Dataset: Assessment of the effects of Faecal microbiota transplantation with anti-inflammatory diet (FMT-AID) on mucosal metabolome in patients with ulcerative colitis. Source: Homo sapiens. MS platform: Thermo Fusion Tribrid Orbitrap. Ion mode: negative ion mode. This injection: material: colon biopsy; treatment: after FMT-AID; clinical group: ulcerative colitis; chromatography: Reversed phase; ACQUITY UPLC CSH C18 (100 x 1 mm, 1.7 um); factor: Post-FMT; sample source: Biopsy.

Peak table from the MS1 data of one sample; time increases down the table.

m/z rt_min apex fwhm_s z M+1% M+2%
357.1054 3.95 3.7e4 12 - - -
318.0612 3.95 3.6e4 14 - - -
267.0632 3.95 3.2e4 16 - - -
283.0819 3.95 2.5e4 11 - - -
586.1422 3.95 2.0e4 7 - - -
267.0871 3.95 1.8e4 11 - - -
414.1267 3.95 1.7e4 9 - - -
380.0519 3.95 1.7e4 16 - - -
458.0988 3.95 1.5e4 11 - - -
313.5413 3.95 1.5e4 7 - - -
331.0664 3.95 1.1e4 7 - - -
150.0420 3.95 9.5e3 7 - - -
235.0824 3.98 4.8e4 11 - - -
489.2318 3.98 3.8e4 14 - - -
87.0450 3.98 3.6e4 11 - - -
532.1900 3.98 3.6e4 9 - - -
345.0803 3.98 3.4e4 14 - - -
412.2568 3.98 3.1e4 25 - - -
547.1199 3.98 2.7e4 7 - - -
412.0425 3.98 2.4e4 12 - - -
427.0070 3.98 2.2e4 11 - - -
421.0979 3.98 2.1e4 7 - - -
317.0451 3.98 1.8e4 7 - - -
406.9915 3.98 1.7e4 14 - - -
418.0596 3.98 1.6e4 14 - - -
400.0202 3.98 1.3e4 9 - - -
380.0609 3.98 1.3e4 12 - - -
649.0682 3.98 1.3e4 14 - - -
640.1349 3.98 1.2e4 7 - - -
302.0818 3.98 1.1e4 25 - - -
199.0224 4.01 4.4e4 12 - - -
90.9933 4.01 2.9e4 18 - - -
163.0611 4.01 2.5e4 12 - - -
400.1839 4.01 1.8e4 20 - - -
214.9874 4.01 1.6e4 14 - - -
472.2527 4.01 9.8e3 14 - - -
221.0045 4.01 9.8e3 9 - - -
201.1132 4.01 5.5e3 18 - - -
91.0132 4.04 4.0e4 25 - - -
170.0458 4.04 1.5e4 384 - - -
173.0138 4.04 1.2e4 21 - - -
286.0253 4.04 8.2e3 28 - - -
259.9332 4.04 7.2e3 12 - - -
173.5386 4.07 3.2e4 28 - - -
355.2353 4.07 2.3e4 20 - - -
180.0666 4.07 2.2e4 14 - - -
227.9948 4.07 2.1e4 16 - - -
244.9852 4.07 1.5e4 23 - - -
397.1730 4.07 1.3e4 7 - - -
116.0174 4.07 1.2e4 16 - - -
352.8539 4.07 1.1e4 14 - - -
70.0296 4.07 1.0e4 14 - - -
268.1304 4.07 9.8e3 27 - - -
325.8623 4.07 9.5e3 14 - - -
197.9024 4.07 8.5e3 12 - - -
429.1265 4.10 7.0e4 9 - - -
275.0651 4.10 6.4e4 9 - - -
411.1887 4.10 5.3e4 23 1 22 -
190.0509 4.10 5.1e4 11 - - -
230.9560 4.10 4.0e4 96 - - -
351.1312 4.10 3.1e4 21 - - -
303.0659 4.10 3.0e4 16 - - -
373.1002 4.10 2.8e4 7 - - -
399.2000 4.10 2.3e4 16 - - -
408.1526 4.10 2.1e4 12 - - -
465.1742 4.10 1.9e4 20 - - -
236.9296 4.10 1.8e4 14 - - -
337.0358 4.10 1.6e4 7 - - -
522.1958 4.10 1.4e4 7 - - -
275.8799 4.10 1.3e4 14 - - -
173.5396 4.10 1.2e4 20 - - -
466.1582 4.10 1.2e4 7 - - -
226.9276 4.10 1.1e4 190 - - -
224.0235 4.10 1.1e4 94 - - -
714.3797 4.10 1.1e4 18 - - -
639.3475 4.10 1.0e4 13 - - -
228.9603 4.10 1.0e4 94 - - -
370.0546 4.10 9.9e3 91 - - -
279.0391 4.10 9.8e3 34 - - -
422.9416 4.10 9.2e3 69 - - -
171.9468 4.10 7.6e3 11 - - -
90.9081 4.10 5.7e3 20 - - -
300.1203 4.13 5.9e4 11 - - -
334.0772 4.13 1.4e4 7 - - -
409.1366 4.13 1.3e4 7 - - -
410.0319 4.13 1.1e4 13 - - -
275.9186 4.13 1.1e4 16 - - -
419.9880 4.13 1.0e4 11 - - -
305.9318 4.13 9.0e3 13 - - -
233.9469 4.13 8.5e3 12 - - -
163.9413 4.13 8.4e3 16 - - -
243.9470 4.13 7.9e3 11 - - -
143.9353 4.13 7.1e3 21 - - -
241.8921 4.13 7.0e3 16 - - -
166.0590 4.13 6.4e3 16 - - -
293.0548 4.15 7.6e4 9 - - -
192.9288 4.15 5.0e4 21 - - -
315.0836 4.15 4.6e4 11 - - -
319.0662 4.15 2.9e4 9 - - -
220.0286 4.15 2.9e4 27 - - -
332.0738 4.15 2.8e4 9 - - -
295.0518 4.15 2.6e4 9 - - -
328.0677 4.15 2.5e4 11 - - -
91.0124 4.15 2.2e4 16 - - -
173.0090 4.15 2.1e4 9 - - -
305.0548 4.15 1.7e4 7 - - -
91.0065 4.15 1.5e4 18 - - -
378.9186 4.15 1.5e4 16 - - -
389.0296 4.15 1.4e4 7 - - -
308.1618 4.15 1.3e4 18 - - -
375.0139 4.15 1.3e4 9 - - -
347.1098 4.15 1.1e4 7 - - -
137.0355 4.15 9.8e3 11 - - -
256.0440 4.15 8.9e3 11 - - -
100.0038 4.15 8.9e3 7 - - -
283.8930 4.15 7.0e3 11 - - -
310.9312 4.18 4.4e4 18 - - -
231.0446 4.18 3.3e4 9 - - -
146.9232 4.18 2.3e4 13 - - -
353.8961 4.18 2.0e4 16 - - -
495.1847 4.18 1.5e4 16 - - -
289.8855 4.18 1.3e4 89 - - -
372.9014 4.18 1.2e4 12 - - -
465.5602 4.18 1.2e4 21 - - -
280.9384 4.18 1.1e4 36 - - -
204.9566 4.18 1.0e4 43 - - -
174.0020 4.18 8.0e3 11 - - -
181.9951 4.18 7.8e3 11 - - -
489.5715 4.18 7.8e3 18 - - -
311.0986 4.21 7.1e4 9 - - -
91.0131 4.21 3.7e4 13 - - -
90.9951 4.21 2.3e4 11 - - -
301.0697 4.21 2.2e4 11 - - -
457.2056 4.21 1.4e4 7 - - -
344.0403 4.21 1.4e4 46 - - -
552.2064 4.21 1.3e4 13 - - -
102.9334 4.21 9.0e3 9 - - -
147.0661 4.24 4.1e4 21 - - -
331.1625 4.24 2.9e4 14 - - -
433.1231 4.24 2.7e4 11 - - -
156.0665 4.24 2.0e4 389 - - -
127.0399 4.24 1.8e4 199 - - -
340.1516 4.24 1.7e4 18 - - -
328.0455 4.24 1.3e4 16 - - -
403.1473 4.24 1.3e4 7 - - -
127.0035 4.24 1.0e4 78 - - -
226.9661 4.24 7.1e3 13 - - -
158.8930 4.24 6.4e3 16 - - -
460.1074 4.24 6.1e3 7 - - -
486.2209 4.27 4.5e4 20 1 26 -
251.1138 4.27 3.6e4 13 - - -
185.0431 4.27 2.5e4 7 - - -
114.0195 4.27 1.5e4 339 - - -
438.1633 4.27 1.3e4 18 - - -
191.0925 4.27 1.3e4 11 - - -
279.0988 4.31 3.9e4 9 - - -
337.0445 4.31 3.0e4 50 - - -
651.3111 4.31 2.9e4 13 - - -
422.9874 4.31 2.2e4 16 - - -
205.0354 4.31 2.0e4 82 - - -
299.0685 4.31 1.7e4 7 - - -
357.1782 4.31 1.5e4 21 - - -
639.2386 4.31 1.4e4 13 - - -
696.2598 4.31 1.3e4 11 - - -
376.9818 4.31 1.2e4 13 - - -
187.0612 4.31 1.0e4 48 - - -
156.0301 4.31 9.2e3 201 - - -
497.5690 4.31 8.7e3 59 - - -
216.0514 4.33 7.4e4 27 - - -
616.0916 4.33 4.4e4 18 - - -
355.1248 4.33 3.9e4 9 - - -
360.0716 4.33 3.8e4 18 - - -
414.1997 4.33 3.8e4 16 - - -
192.0336 4.33 3.6e4 18 - - -
161.0818 4.33 3.5e4 11 - - -
173.0091 4.33 3.4e4 21 - - -
261.0552 4.33 2.9e4 7 - - -
265.0044 4.33 2.5e4 11 - - -
267.0963 4.33 2.5e4 9 - - -
249.0494 4.33 2.4e4 13 - - -
372.1149 4.33 2.2e4 7 - - -
329.1832 4.33 2.2e4 13 - - -
471.2211 4.33 2.1e4 9 - - -
175.0611 4.33 1.9e4 21 - - -
313.9981 4.33 1.5e4 13 - - -
388.1841 4.33 1.3e4 13 - - -
309.0050 4.33 1.3e4 7 - - -
159.0298 4.33 1.2e4 130 - - -
151.0260 4.33 1.0e4 13 - - -
214.0722 4.33 9.9e3 7 - - -
192.0528 4.33 8.9e3 13 - - -
294.9838 4.33 7.9e3 32 - - -
186.0408 4.33 7.2e3 9 - - -
144.0301 4.33 7.0e3 18 - - -
362.0172 4.36 8.3e4 13 1 15 -
300.0467 4.36 7.6e4 11 1 14 -
263.9971 4.36 7.3e4 11 - - -
712.2206 4.36 5.8e4 7 1 34 -
294.1132 4.36 5.2e4 9 - - -
431.0760 4.36 5.2e4 11 1 19 41
